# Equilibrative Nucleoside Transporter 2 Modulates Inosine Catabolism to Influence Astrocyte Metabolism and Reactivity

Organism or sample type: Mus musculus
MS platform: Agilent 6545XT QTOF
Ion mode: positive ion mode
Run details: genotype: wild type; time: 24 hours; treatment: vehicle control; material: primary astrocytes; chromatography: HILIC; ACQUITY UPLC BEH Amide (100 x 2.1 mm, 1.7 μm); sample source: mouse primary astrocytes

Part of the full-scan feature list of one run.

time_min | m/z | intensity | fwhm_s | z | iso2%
6.14 | 115.076 | 5.9e2 | 40 | - | -
6.14 | 506.955 | 5.5e2 | 3 | - | -
6.14 | 128.070 | 4.3e2 | 50 | - | -
6.14 | 186.078 | 3.5e2 | 4 | - | -
6.14 | 100.075 | 2.7e2 | 2 | - | -
6.15 | 307.082 | 7.1e2 | 5 | - | -
6.15 | 182.081 | 4.5e2 | 14 | - | -
6.15 | 114.066 | 4.4e2 | 5 | - | -
6.15 | 446.134 | 3.7e2 | 5 | - | -
6.15 | 107.086 | 3.0e2 | 11 | - | -
6.16 | 522.929 | 6.5e2 | 4 | - | -
6.16 | 669.076 | 6.4e2 | 5 | - | -
6.16 | 810.134 | 3.1e2 | 2 | - | -
6.16 | 130.050 | 6.4e2 | 6 | - | -
6.17 | 744.079 | 1.2e3 | 4 | - | -
6.17 | 484.115 | 5.5e2 | 4 | - | -
6.18 | 936.470 | 3.6e2 | 3 | - | -
6.18 | 624.651 | 3.2e2 | 2 | - | -
6.18 | 123.116 | 2.9e2 | 5 | - | -
6.19 | 109.064 | 4.3e2 | 12 | - | -
6.19 | 308.090 | 3.2e2 | 4 | - | -
6.20 | 84.045 | 7.2e2 | 7 | - | -
6.20 | 657.120 | 5.7e2 | 7 | - | -
6.21 | 375.097 | 8.2e2 | 9 | - | -
6.21 | 673.094 | 8.0e2 | 7 | - | -
6.21 | 359.123 | 4.4e2 | 23 | - | -
6.21 | 123.055 | 3.8e2 | 16 | - | -
6.21 | 198.197 | 3.3e2 | 2 | - | -
6.21 | 689.067 | 3.3e2 | 5 | - | -
6.21 | 212.094 | 2.8e2 | 3 | - | -
6.22 | 586.253 | 4.0e2 | 2 | - | -
6.22 | 124.086 | 3.7e2 | 23 | - | -
6.23 | 139.050 | 4.9e2 | 84 | - | -
6.24 | 90.935 | 6.8e2 | 12 | - | -
6.24 | 144.113 | 5.1e2 | 8 | - | -
6.24 | 156.149 | 3.9e2 | 8 | - | -
6.24 | 165.054 | 3.4e2 | 11 | - | -
6.24 | 92.934 | 2.9e2 | 5 | - | -
6.24 | 463.316 | 2.6e2 | 7 | - | -
6.25 | 137.097 | 4.3e2 | 26 | - | -
6.25 | 429.239 | 3.8e2 | 34 | - | -
6.25 | 190.137 | 3.3e2 | 4 | - | -
6.26 | 105.954 | 7.1e2 | 18 | - | -
6.26 | 274.211 | 5.3e2 | 8 | - | -
6.26 | 62.929 | 3.3e2 | 3 | - | -
6.26 | 196.877 | 5.6e2 | 48 | - | -
6.27 | 180.904 | 5.5e2 | 59 | - | -
6.27 | 129.101 | 2.5e2 | 5 | - | -
6.30 | 125.071 | 4.7e2 | 29 | - | -
6.30 | 198.196 | 4.1e2 | 10 | - | -
6.30 | 153.091 | 3.6e2 | 43 | - | -
6.31 | 390.216 | 3.1e2 | 4 | - | -
6.31 | 399.346 | 4.3e2 | 190 | - | -
6.31 | 345.129 | 2.9e2 | 3 | - | -
6.31 | 159.168 | 2.8e2 | 6 | - | -
6.31 | 142.947 | 2.8e2 | 4 | - | -
6.32 | 139.075 | 4.0e2 | 40 | - | -
6.33 | 505.971 | 6.1e2 | 5 | - | -
6.33 | 132.076 | 3.7e2 | 9 | - | -
6.33 | 437.097 | 2.5e2 | 10 | - | -
6.34 | 521.944 | 6.2e2 | 3 | - | -
6.35 | 629.241 | 5.1e2 | 4 | - | -
6.35 | 96.080 | 4.3e2 | 56 | - | -
6.35 | 463.316 | 2.9e2 | 2 | - | -
6.36 | 79.054 | 3.7e2 | 19 | - | -
6.36 | 121.064 | 3.5e2 | 4 | - | -
6.37 | 95.024 | 3.5e2 | 5 | - | -
6.37 | 212.851 | 3.0e2 | 9 | - | -
6.37 | 183.102 | 3.0e2 | 12 | - | -
6.38 | 218.859 | 3.5e2 | 5 | - | -
6.39 | 164.929 | 2.9e2 | 5 | - | -
6.41 | 301.151 | 7.7e2 | 7 | - | -
6.41 | 130.141 | 2.6e2 | 5 | - | -
6.41 | 124.086 | 3.3e2 | 12 | - | -
6.42 | 122.096 | 3.9e2 | 6 | - | -
6.42 | 152.070 | 3.4e2 | 25 | - | -
6.43 | 156.148 | 3.6e2 | 9 | - | -
6.44 | 132.076 | 4.2e2 | 34 | - | -
6.45 | 111.080 | 6.1e2 | 45 | - | -
6.45 | 165.054 | 3.2e2 | 9 | - | -
6.46 | 583.932 | 4.9e2 | 5 | - | -
6.46 | 124.076 | 3.3e2 | 4 | - | -
6.46 | 155.069 | 3.2e2 | 10 | - | -
6.46 | 152.057 | 3.1e2 | 3 | - | -
6.46 | 545.977 | 1.0e3 | 6 | - | -
6.46 | 109.064 | 4.2e2 | 8 | - | -
6.47 | 561.951 | 7.6e2 | 7 | - | -
6.47 | 111.044 | 3.5e2 | 9 | - | -
6.47 | 262.050 | 2.7e2 | 4 | - | -
6.47 | 567.958 | 2.6e2 | 5 | - | -
6.48 | 102.091 | 3.7e2 | 5 | - | -
6.49 | 413.212 | 8.9e2 | 6 | - | -
6.49 | 200.094 | 3.7e2 | 25 | - | -
6.49 | 56.049 | 3.4e2 | 4 | - | -
6.50 | 98.975 | 1.3e3 | 160 | - | -
6.50 | 246.155 | 6.6e2 | 5 | - | -
6.50 | 112.076 | 4.4e2 | 5 | - | -
6.51 | 140.056 | 3.9e2 | 12 | - | -
6.51 | 463.316 | 3.0e2 | 8 | - | -
6.51 | 182.080 | 5.1e2 | 24 | - | -
6.51 | 85.065 | 4.2e2 | 16 | - | -
6.51 | 251.981 | 3.1e2 | 16 | - | -
6.52 | 169.085 | 4.6e2 | 141 | - | -
6.53 | 107.086 | 3.3e2 | 5 | - | -
6.55 | 156.148 | 4.2e2 | 19 | - | -
6.55 | 183.101 | 2.7e2 | 4 | - | -
6.56 | 115.076 | 4.9e2 | 95 | - | -
6.56 | 127.074 | 3.8e2 | 38 | - | -
6.56 | 164.929 | 3.5e2 | 5 | - | -
6.56 | 320.218 | 3.1e2 | 3 | - | -
6.57 | 153.091 | 2.9e2 | 6 | - | -
6.60 | 122.096 | 2.6e2 | 2 | - | -
6.61 | 113.045 | 5.5e2 | 22 | - | -
6.61 | 123.116 | 2.9e2 | 3 | - | -
6.61 | 111.080 | 4.6e2 | 20 | - | -
6.61 | 437.301 | 2.7e2 | 4 | - | -
6.64 | 100.075 | 8.0e2 | 8 | - | -
6.64 | 240.170 | 4.2e2 | 3 | - | -
6.64 | 130.141 | 3.4e2 | 16 | - | -
6.65 | 128.953 | 3.2e2 | 4 | - | -
6.65 | 112.061 | 3.0e2 | 2 | - | -
6.66 | 85.910 | 9.2e2 | 436 | - | -
6.67 | 189.133 | 3.1e2 | 3 | - | -
6.68 | 90.935 | 3.3e2 | 14 | - | -
6.68 | 437.096 | 3.3e2 | 23 | - | -
6.70 | 155.069 | 2.8e2 | 10 | - | -
6.71 | 137.097 | 4.2e2 | 8 | - | -
6.71 | 164.929 | 3.2e2 | 3 | - | -
6.71 | 165.054 | 3.3e2 | 9 | - | -
6.71 | 111.044 | 3.1e2 | 5 | - | -
6.72 | 115.123 | 7.4e2 | 125 | - | -
6.72 | 70.065 | 3.4e2 | 8 | - | -
6.73 | 123.054 | 3.7e2 | 5 | - | -
6.75 | 129.102 | 4.1e2 | 27 | - | -
6.75 | 112.076 | 3.0e2 | 3 | - | -
6.75 | 147.169 | 2.9e2 | 11 | - | -
6.75 | 119.087 | 2.7e2 | 4 | - | -
6.80 | 164.929 | 3.0e2 | 5 | - | -
6.81 | 434.260 | 3.9e2 | 7 | - | -
6.82 | 122.096 | 2.9e2 | 9 | - | -
6.83 | 101.108 | 2.8e2 | 2 | - | -
6.84 | 165.054 | 3.5e2 | 3 | - | -
6.86 | 55.054 | 5.7e2 | 15 | - | -
6.86 | 147.168 | 3.3e2 | 3 | - | -
6.86 | 90.055 | 2.8e2 | 3 | - | -
6.87 | 146.107 | 4.4e2 | 5 | - | -
6.88 | 110.096 | 5.0e2 | 142 | - | -
6.88 | 84.045 | 3.8e2 | 7 | - | -
6.88 | 141.090 | 2.8e2 | 4 | - | -
6.88 | 123.054 | 2.6e2 | 3 | - | -
6.89 | 121.101 | 4.3e2 | 13 | - | -
6.91 | 325.160 | 5.6e2 | 8 | - | -
6.91 | 176.875 | 4.2e2 | 48 | - | -
6.91 | 250.986 | 3.7e2 | 23 | - | -
6.92 | 119.087 | 2.6e2 | 3 | - | -
6.93 | 128.070 | 3.5e2 | 32 | - | -
6.93 | 165.054 | 2.8e2 | 7 | - | -
6.95 | 528.249 | 3.4e2 | 4 | - | -
6.96 | 216.226 | 8.3e2 | 124 | - | -
6.96 | 122.096 | 2.2e2 | 2 | - | -
6.97 | 156.147 | 3.1e2 | 5 | - | -
6.98 | 100.075 | 1.3e3 | 7 | - | -
6.98 | 117.102 | 1.3e3 | 6 | - | -
6.98 | 147.169 | 2.6e2 | 2 | - | -
6.99 | 203.222 | 1.2e3 | 61 | - | -
6.99 | 187.143 | 5.8e2 | 9 | - | -
6.99 | 463.316 | 3.1e2 | 8 | - | -
6.99 | 182.081 | 2.6e2 | 3 | - | -
7.00 | 725.003 | 3.9e2 | 4 | 3 | -
7.00 | 180.997 | 3.5e2 | 5 | - | -
7.00 | 111.044 | 2.6e2 | 3 | - | -
7.01 | 139.075 | 4.4e2 | 35 | - | -
7.02 | 90.935 | 3.5e2 | 14 | - | -
7.03 | 82.914 | 5.7e2 | 126 | - | -
7.03 | 130.159 | 4.5e2 | 140 | - | -
7.04 | 202.179 | 5.1e2 | 109 | - | -
7.04 | 164.929 | 3.0e2 | 11 | - | -
7.05 | 82.065 | 5.5e2 | 29 | - | -
7.05 | 155.069 | 3.7e2 | 14 | - | -
7.05 | 109.064 | 3.9e2 | 12 | - | -
7.06 | 153.091 | 3.4e2 | 18 | - | -
7.06 | 156.148 | 3.3e2 | 3 | - | -
7.07 | 147.168 | 3.3e2 | 6 | - | -
7.08 | 251.982 | 2.5e2 | 3 | - | -
7.10 | 79.054 | 3.5e2 | 40 | - | -
7.10 | 199.132 | 2.9e2 | 6 | - | -
7.12 | 124.076 | 3.0e2 | 3 | - | -
7.12 | 157.169 | 2.9e2 | 2 | - | -
7.13 | 125.071 | 3.9e2 | 24 | - | -
7.14 | 790.067 | 3.2e2 | 4 | - | -
7.15 | 227.186 | 5.8e2 | 25 | - | -
7.15 | 244.147 | 1.0e3 | 22 | - | -
7.15 | 212.094 | 4.6e2 | 13 | - | -
7.15 | 152.070 | 3.0e2 | 5 | - | -
7.16 | 263.170 | 8.0e2 | 23 | - | -
7.16 | 127.075 | 4.3e2 | 7 | - | -
7.19 | 726.364 | 6.6e2 | 4 | - | -
7.19 | 726.221 | 5.4e2 | 4 | - | -
7.19 | 726.792 | 3.7e2 | 3 | - | -
7.19 | 1016.502 | 2.7e2 | 2 | - | -
7.20 | 230.131 | 6.3e2 | 19 | - | -
7.20 | 847.256 | 5.3e2 | 3 | 3 | -
7.20 | 176.875 | 4.1e2 | 7 | - | -
7.20 | 196.877 | 3.2e2 | 5 | - | -
7.20 | 726.648 | 6.0e2 | 3 | - | -
7.20 | 847.422 | 4.4e2 | 3 | - | -
7.20 | 179.128 | 3.1e2 | 7 | - | -
7.22 | 160.901 | 1.1e3 | 112 | - | -
7.22 | 142.031 | 1.0e3 | 20 | - | -
7.22 | 239.113 | 6.4e2 | 10 | - | -
7.22 | 790.158 | 3.2e2 | 7 | - | -
7.23 | 158.118 | 4.2e2 | 6 | - | -
7.23 | 107.086 | 3.4e2 | 2 | - | -
7.24 | 198.196 | 5.2e2 | 136 | - | -
7.25 | 281.048 | 2.9e2 | 3 | - | -
7.25 | 103.086 | 6.8e2 | 83 | - | -
7.25 | 789.975 | 3.8e2 | 3 | - | -
7.26 | 125.071 | 3.9e2 | 18 | - | -
7.27 | 109.064 | 3.4e2 | 9 | - | -
7.28 | 147.168 | 3.9e2 | 5 | - | -
7.28 | 152.070 | 3.7e2 | 4 | - | -
7.28 | 153.091 | 2.9e2 | 8 | - | -
7.29 | 201.102 | 9.7e2 | 83 | - | -
7.29 | 55.054 | 3.6e2 | 8 | - | -
7.30 | 90.935 | 3.3e2 | 4 | - | -
7.30 | 164.929 | 2.6e2 | 4 | - | -
7.31 | 109.076 | 4.9e2 | 83 | - | -
7.31 | 107.086 | 3.0e2 | 6 | - | -
7.33 | 370.252 | 4.9e2 | 11 | - | -
7.33 | 200.095 | 2.7e2 | 3 | - | -
7.35 | 111.080 | 5.1e2 | 16 | - | -
7.35 | 155.069 | 3.4e2 | 39 | - | -
7.35 | 437.096 | 4.0e2 | 32 | - | -
7.35 | 180.998 | 3.0e2 | 6 | - | -
7.37 | 55.054 | 3.3e2 | 6 | - | -
7.38 | 232.165 | 3.8e2 | 4 | - | -
7.40 | 250.986 | 3.4e2 | 37 | - | -
7.41 | 86.060 | 8.8e2 | 85 | - | -
7.41 | 139.075 | 3.8e2 | 11 | - | -
7.42 | 251.981 | 3.1e2 | 8 | - | -
7.43 | 988.310 | 7.4e2 | 4 | - | -
7.43 | 987.909 | 5.5e2 | 4 | - | -
7.43 | 127.074 | 3.8e2 | 18 | - | -
7.43 | 109.065 | 3.6e2 | 3 | - | -
7.43 | 84.045 | 2.7e2 | 5 | - | -
7.44 | 706.082 | 1.3e3 | 3 | - | -
7.44 | 705.939 | 1.1e3 | 3 | - | -
7.44 | 706.369 | 1.1e3 | 3 | - | -
7.44 | 823.594 | 1.1e3 | 4 | 3 | -
7.44 | 617.949 | 1.1e3 | 4 | - | -
7.44 | 618.073 | 1.0e3 | 3 | - | -
7.44 | 988.111 | 7.1e2 | 4 | - | -
7.45 | 823.426 | 8.3e2 | 4 | 3 | -
7.45 | 706.511 | 6.4e2 | 3 | - | -
7.45 | 617.823 | 5.8e2 | 5 | 2 | -
7.45 | 988.510 | 5.8e2 | 3 | - | -
7.45 | 823.260 | 3.6e2 | 2 | - | -
7.45 | 705.794 | 3.5e2 | 2 | - | -
7.45 | 421.328 | 2.6e2 | 6 | - | -
7.45 | 104.071 | 1.2e3 | 42 | - | -
7.45 | 618.199 | 6.8e2 | 5 | - | -
7.46 | 159.168 | 4.3e2 | 54 | - | -
7.46 | 124.086 | 3.0e2 | 3 | - | -
7.49 | 128.070 | 3.5e2 | 15 | - | -
7.51 | 228.225 | 1.0e3 | 190 | - | -
7.52 | 122.096 | 3.7e2 | 8 | - | -
7.52 | 130.142 | 3.2e2 | 4 | - | -
7.52 | 176.875 | 2.6e2 | 3 | - | -
7.52 | 111.044 | 2.4e2 | 3 | - | -
7.58 | 715.930 | 6.1e2 | 3 | - | -
7.59 | 1030.496 | 6.0e2 | 3 | - | -
7.59 | 724.503 | 5.7e2 | 5 | - | -
7.59 | 1006.092 | 5.6e2 | 4 | - | -
7.59 | 720.786 | 4.8e2 | 5 | - | -
7.59 | 552.395 | 4.3e2 | 3 | - | -
7.59 | 1246.872 | 4.2e2 | 3 | 2 | -
7.59 | 871.575 | 3.7e2 | 2 | - | -
7.59 | 731.081 | 3.7e2 | 2 | - | -
7.59 | 1026.493 | 3.5e2 | 2 | - | -
7.59 | 845.751 | 3.4e2 | 2 | - | -
7.59 | 838.582 | 2.9e2 | 3 | - | -
7.60 | 624.068 | 1.3e3 | 4 | - | -
7.60 | 834.245 | 1.3e3 | 4 | 3 | -
7.60 | 721.217 | 1.3e3 | 4 | - | -
7.60 | 841.083 | 1.3e3 | 3 | 3 | -
7.60 | 715.213 | 1.3e3 | 3 | 1 | -
7.60 | 736.071 | 1.2e3 | 3 | - | -
7.60 | 715.643 | 1.2e3 | 4 | - | -
7.60 | 624.317 | 1.1e3 | 4 | - | -
7.60 | 1005.491 | 1.1e3 | 4 | 1 | -
7.60 | 1005.693 | 1.1e3 | 3 | - | -
7.60 | 1030.293 | 1.1e3 | 3 | - | -
7.60 | 1029.893 | 1.1e3 | 3 | - | -
7.60 | 721.503 | 9.2e2 | 3 | - | -
7.60 | 736.214 | 9.2e2 | 3 | - | -
7.60 | 1005.292 | 8.3e2 | 4 | 1 | -
7.60 | 1014.097 | 8.0e2 | 3 | - | -
7.60 | 735.785 | 7.9e2 | 3 | - | -
7.60 | 621.945 | 7.9e2 | 5 | - | -
7.60 | 1013.496 | 7.6e2 | 3 | 1 | -
7.60 | 724.789 | 7.1e2 | 4 | - | -
7.60 | 716.072 | 7.1e2 | 4 | - | -
7.60 | 1013.297 | 7.0e2 | 4 | 1 | -
7.60 | 1009.097 | 7.0e2 | 3 | - | -
7.60 | 1241.123 | 6.6e2 | 3 | - | -
7.60 | 1009.297 | 6.3e2 | 3 | - | -
7.60 | 835.082 | 6.2e2 | 4 | 3 | -
7.60 | 724.931 | 6.2e2 | 3 | - | -
7.60 | 1013.096 | 6.0e2 | 3 | - | -
7.60 | 862.747 | 5.9e2 | 2 | - | -
7.60 | 1247.119 | 5.5e2 | 3 | - | -
7.60 | 838.080 | 5.5e2 | 3 | 3 | -
7.60 | 718.500 | 5.4e2 | 3 | - | -
7.60 | 838.249 | 5.3e2 | 3 | - | -
7.60 | 1034.693 | 5.3e2 | 3 | - | -
7.60 | 1009.497 | 5.2e2 | 3 | - | -
7.60 | 845.586 | 4.8e2 | 4 | - | -
7.60 | 739.786 | 4.5e2 | 3 | - | -
7.60 | 857.571 | 4.2e2 | 9 | 2 | -
7.60 | 862.245 | 4.1e2 | 3 | 3 | -
7.60 | 1009.695 | 4.0e2 | 2 | - | -
7.60 | 739.642 | 3.8e2 | 3 | - | -
7.60 | 1008.897 | 3.8e2 | 2 | - | -
7.60 | 730.938 | 3.8e2 | 3 | - | -
7.60 | 1018.694 | 3.4e2 | 2 | - | -
7.60 | 834.747 | 1.4e3 | 4 | - | -
7.60 | 858.246 | 1.2e3 | 3 | 3 | -
7.60 | 735.928 | 1.1e3 | 3 | - | -
7.60 | 721.360 | 1.0e3 | 3 | - | -
7.60 | 1005.894 | 1.0e3 | 3 | - | -
7.60 | 840.916 | 1.0e3 | 3 | 3 | -
7.60 | 712.788 | 7.8e2 | 4 | 1 | -
7.60 | 1000.692 | 7.4e2 | 3 | - | -
7.60 | 721.645 | 6.9e2 | 4 | - | -
7.60 | 1013.695 | 6.2e2 | 4 | 1 | -
7.60 | 1013.897 | 6.1e2 | 3 | - | -
7.60 | 724.646 | 5.9e2 | 4 | - | -
7.60 | 1029.691 | 5.8e2 | 3 | 1 | -
7.60 | 834.079 | 5.1e2 | 2 | - | -
7.60 | 845.082 | 4.6e2 | 4 | 3 | -
7.60 | 1029.492 | 4.6e2 | 2 | - | -
7.60 | 730.793 | 4.5e2 | 3 | - | -
7.60 | 844.916 | 4.4e2 | 5 | 2 | -
7.60 | 1035.091 | 4.3e2 | 2 | - | -
7.60 | 739.500 | 4.0e2 | 2 | - | -
7.60 | 1043.697 | 3.8e2 | 2 | - | -
7.60 | 1026.289 | 3.7e2 | 2 | - | -
7.60 | 1247.621 | 3.7e2 | 2 | - | -
7.60 | 869.754 | 3.5e2 | 3 | - | -
7.60 | 745.648 | 3.4e2 | 3 | - | -
7.60 | 1034.290 | 3.4e2 | 2 | 1 | -
7.60 | 724.068 | 2.9e2 | 3 | - | -
7.61 | 624.192 | 1.3e3 | 5 | - | -
7.61 | 623.940 | 9.9e2 | 4 | 2 | -
7.61 | 715.788 | 9.6e2 | 3 | - | -
7.61 | 831.419 | 9.5e2 | 4 | - | -
7.61 | 1030.094 | 8.3e2 | 4 | - | -
7.61 | 713.647 | 8.2e2 | 4 | - | -
7.61 | 736.355 | 5.2e2 | 3 | - | -
7.61 | 718.643 | 5.1e2 | 3 | - | -
7.61 | 840.748 | 5.0e2 | 2 | - | -
7.61 | 736.499 | 3.8e2 | 2 | - | -
7.61 | 1071.709 | 3.6e2 | 4 | - | -
7.62 | 720.930 | 1.2e3 | 4 | - | -
7.62 | 724.217 | 4.9e2 | 4 | - | -
7.62 | 109.064 | 4.4e2 | 3 | - | -
7.62 | 235.060 | 3.3e2 | 7 | - | -
7.63 | 127.075 | 3.9e2 | 6 | - | -
7.63 | 1071.585 | 3.8e2 | 4 | - | -
7.63 | 182.081 | 3.2e2 | 4 | - | -
7.63 | 857.370 | 3.1e2 | 5 | - | -
7.64 | 857.470 | 3.4e2 | 4 | - | -
7.65 | 137.097 | 4.2e2 | 4 | - | -
7.65 | 298.186 | 2.9e2 | 5 | - | -
7.67 | 156.961 | 3.2e2 | 6 | - | -
7.70 | 111.080 | 4.5e2 | 9 | - | -
7.71 | 421.328 | 2.6e2 | 8 | - | -
7.72 | 482.269 | 1.2e3 | 9 | - | -
7.72 | 144.102 | 4.4e2 | 24 | - | -
7.72 | 111.044 | 3.0e2 | 3 | - | -
7.76 | 250.986 | 4.1e2 | 73 | - | -
7.78 | 123.055 | 2.7e2 | 7 | - | -
7.80 | 105.954 | 3.6e2 | 16 | - | -
7.80 | 129.102 | 2.8e2 | 3 | - | -
7.80 | 111.080 | 4.6e2 | 8 | - | -
7.80 | 90.935 | 3.1e2 | 7 | - | -
7.82 | 109.064 | 4.4e2 | 15 | - | -
7.82 | 180.904 | 3.2e2 | 3 | - | -
7.82 | 421.328 | 2.7e2 | 3 | - | -
7.84 | 156.962 | 3.9e2 | 3 | - | -
7.85 | 84.045 | 2.6e2 | 4 | - | -
7.85 | 235.060 | 2.7e2 | 4 | - | -
7.86 | 957.293 | 2.9e2 | 4 | - | -
7.87 | 128.070 | 3.6e2 | 18 | - | -
7.88 | 375.097 | 3.6e2 | 16 | - | -
7.89 | 127.074 | 3.8e2 | 71 | - | -
7.90 | 130.141 | 3.7e2 | 17 | - | -
7.90 | 425.361 | 2.6e2 | 3 | - | -
7.90 | 153.091 | 3.3e2 | 18 | - | -
7.91 | 421.328 | 2.8e2 | 12 | - | -
